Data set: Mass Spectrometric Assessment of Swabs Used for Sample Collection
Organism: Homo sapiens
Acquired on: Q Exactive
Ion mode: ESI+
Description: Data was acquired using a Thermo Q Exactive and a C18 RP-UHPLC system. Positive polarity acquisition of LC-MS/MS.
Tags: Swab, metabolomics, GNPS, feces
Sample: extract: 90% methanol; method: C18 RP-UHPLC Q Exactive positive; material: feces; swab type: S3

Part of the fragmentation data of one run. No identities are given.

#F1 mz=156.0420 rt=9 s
- (56.965,8)
- (67.054,3)
- (72.938,66)
- (74.097,17)
- (90.948,24)
- (95.049,4)
- (108.958,3)
- (113.964,93)
- (114.949,3)
- (114.966,3)
- (115.964,4)
- (123.044,4)
- (130.063,9)
- (131.974,52)
- (132.959,18)
- (140.047,7)
- (156.042,100)

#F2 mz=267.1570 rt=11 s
- (50.940,5)
- (84.914,7)
- (105.034,10)
- (117.091,6)
- (167.822,8)
- (179.003,8)
- (181.222,6)
- (197.012,53)
- (215.024,27)
- (267.157,100)

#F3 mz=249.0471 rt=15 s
- (97.029,3)
- (101.008,6)
- (119.019,13)
- (129.003,55)
- (131.019,10)
- (143.019,47)
- (147.014,100)
- (148.015,5)
- (153.004,4)
- (155.019,42)
- (159.014,28)
- (161.030,29)
- (171.014,13)
- (173.030,41)
- (177.025,19)
- (180.892,16)
- (180.907,4)
- (183.014,6)
- (185.030,7)
- (189.025,51)
- (190.026,4)
- (191.041,4)
- (201.025,3)
- (203.041,3)
- (207.036,5)
- (219.035,4)
- (221.051,14)
- (231.036,5)
- (239.061,4)
- (249.046,49)

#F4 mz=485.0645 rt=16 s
- (124.938,8)
- (142.948,100)
- (202.958,7)
- (220.966,7)
- (286.977,6)
- (304.987,7)
- (322.997,4)
- (365.007,14)
- (365.106,64)
- (366.110,5)

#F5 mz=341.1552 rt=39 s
- (50.909,3)
- (51.020,3)
- (70.066,4)
- (84.081,4)
- (101.060,5)
- (178.124,5)
- (215.059,7)
- (251.126,4)
- (300.056,4)
- (308.704,4)
- (341.153,100)

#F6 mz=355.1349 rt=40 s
- (97.064,5)
- (117.909,6)
- (213.022,9)
- (355.137,100)

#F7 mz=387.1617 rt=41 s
- (184.073,11)
- (207.099,7)
- (215.059,6)
- (231.054,9)
- (267.287,6)
- (279.108,6)
- (291.206,6)
- (336.883,6)
- (383.163,6)
- (387.161,100)

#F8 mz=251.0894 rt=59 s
- (79.925,2)
- (81.070,4)
- (84.081,3)
- (87.044,3)
- (109.065,3)
- (142.920,3)
- (198.223,3)
- (251.089,100)

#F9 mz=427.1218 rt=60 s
- (265.105,44)
- (345.758,10)
- (422.994,9)
- (427.118,100)

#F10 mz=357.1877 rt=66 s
- (73.878,6)
- (84.944,6)
- (173.053,7)
- (339.142,9)
- (357.190,100)

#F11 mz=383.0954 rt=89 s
- (134.845,4)
- (221.080,6)
- (242.049,4)
- (383.092,100)

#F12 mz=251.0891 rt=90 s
- (66.055,2)
- (70.065,2)
- (87.044,3)
- (95.085,3)
- (98.976,3)
- (109.009,2)
- (123.080,3)
- (161.060,3)
- (167.070,5)
- (191.071,4)
- (204.232,3)
- (233.116,3)
- (251.089,100)

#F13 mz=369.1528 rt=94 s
- (56.744,13)
- (66.190,17)
- (79.679,16)
- (80.194,14)
- (84.697,14)
- (99.247,18)
- (109.405,15)
- (115.204,17)
- (369.151,100)

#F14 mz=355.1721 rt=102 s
- (94.056,6)
- (146.844,6)
- (181.049,11)
- (337.125,19)
- (355.175,100)

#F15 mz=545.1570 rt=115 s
- (123.044,8)
- (124.966,6)
- (146.136,6)
- (155.921,6)
- (199.028,14)
- (217.039,100)
- (235.049,39)
- (295.370,8)
- (338.939,8)

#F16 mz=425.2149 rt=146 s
- (123.044,5)
- (137.145,3)
- (175.917,3)
- (274.044,3)
- (302.931,3)
- (319.044,3)
- (377.675,4)
- (407.206,7)
- (425.221,100)

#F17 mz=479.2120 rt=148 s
- (70.066,14)
- (71.055,5)
- (86.097,7)
- (123.044,9)
- (138.175,7)
- (139.040,6)
- (244.079,15)
- (283.059,9)
- (327.050,12)
- (339.048,7)
- (405.176,7)
- (479.212,100)

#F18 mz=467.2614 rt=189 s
- (70.066,1)
- (81.070,1)
- (84.081,2)
- (86.096,2)
- (95.049,2)
- (97.065,2)
- (101.013,1)
- (107.086,2)
- (123.043,2)
- (123.857,1)
- (125.096,2)
- (126.092,2)
- (151.039,2)
- (157.066,2)
- (181.049,2)
- (207.100,2)
- (239.126,2)
- (251.125,3)
- (261.829,1)
- (265.107,2)
- (366.435,2)
- (449.258,3)
- (467.261,100)

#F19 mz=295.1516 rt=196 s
- (70.065,10)
- (71.049,9)
- (81.070,9)
- (85.065,8)
- (93.070,11)
- (95.086,12)
- (97.065,7)
- (99.044,8)
- (99.080,10)
- (105.070,6)
- (107.086,13)
- (109.065,12)
- (109.101,8)
- (119.085,12)
- (121.101,8)
- (123.081,13)
- (125.060,15)
- (125.096,11)
- (127.112,12)
- (133.101,8)
- (135.080,12)
- (137.096,7)
- (145.101,7)
- (149.097,8)
- (151.040,10)
- (151.075,7)
- (153.091,7)
- (155.107,7)
- (159.117,9)
- (180.102,13)
- (191.107,10)
- (209.117,19)
- (249.163,12)
- (259.170,8)
- (277.180,10)
- (295.151,100)

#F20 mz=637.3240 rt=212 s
- (271.144,6)
- (343.166,34)
- (344.174,100)
- (345.178,8)
- (469.258,7)
- (512.240,4)
- (637.325,11)

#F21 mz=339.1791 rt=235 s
- (67.055,10)
- (71.050,13)
- (81.070,17)
- (83.050,11)
- (93.070,16)
- (95.086,16)
- (97.065,12)
- (99.044,21)
- (105.070,12)
- (107.050,17)
- (107.086,19)
- (109.065,21)
- (109.102,12)
- (113.060,11)
- (119.086,11)
- (121.065,10)
- (123.081,15)
- (125.096,16)
- (127.112,18)
- (133.065,17)
- (133.102,11)
- (137.060,15)
- (149.060,12)
- (149.096,14)
- (153.091,18)
- (155.107,12)
- (163.112,12)
- (175.112,10)
- (179.068,12)
- (183.100,14)
- (279.101,13)
- (303.195,14)
- (307.096,18)
- (321.169,10)
- (321.255,11)
- (339.177,100)

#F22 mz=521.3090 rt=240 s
- (55.055,4)
- (67.055,4)
- (71.049,3)
- (79.054,4)
- (81.070,4)
- (83.049,4)
- (83.086,3)
- (89.060,4)
- (93.070,5)
- (95.049,6)
- (95.086,5)
- (97.065,5)
- (99.044,9)
- (107.086,12)
- (109.065,5)
- (109.101,4)
- (111.081,4)
- (119.086,4)
- (121.065,4)
- (125.096,6)
- (127.112,4)
- (133.101,4)
- (135.081,5)
- (137.060,5)
- (137.096,4)
- (147.081,4)
- (149.097,5)
- (151.076,5)
- (151.112,4)
- (163.112,5)
- (167.071,4)
- (184.074,5)
- (197.130,4)
- (341.105,4)
- (414.824,4)
- (521.317,100)

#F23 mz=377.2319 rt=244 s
- (69.034,13)
- (71.050,16)
- (81.070,17)
- (93.070,16)
- (95.049,12)
- (95.086,19)
- (99.044,19)
- (99.081,10)
- (105.070,15)
- (107.086,17)
- (109.065,16)
- (109.101,14)
- (119.086,17)
- (121.101,17)
- (123.080,16)
- (125.060,10)
- (125.096,20)
- (127.112,24)
- (131.086,10)
- (133.101,10)
- (135.081,13)
- (137.096,10)
- (145.101,13)
- (147.117,10)
- (149.096,17)
- (153.092,11)
- (155.107,11)
- (159.117,11)
- (161.096,15)
- (163.112,12)
- (167.107,9)
- (171.117,11)
- (184.074,28)
- (209.118,17)
- (359.222,9)
- (377.233,100)
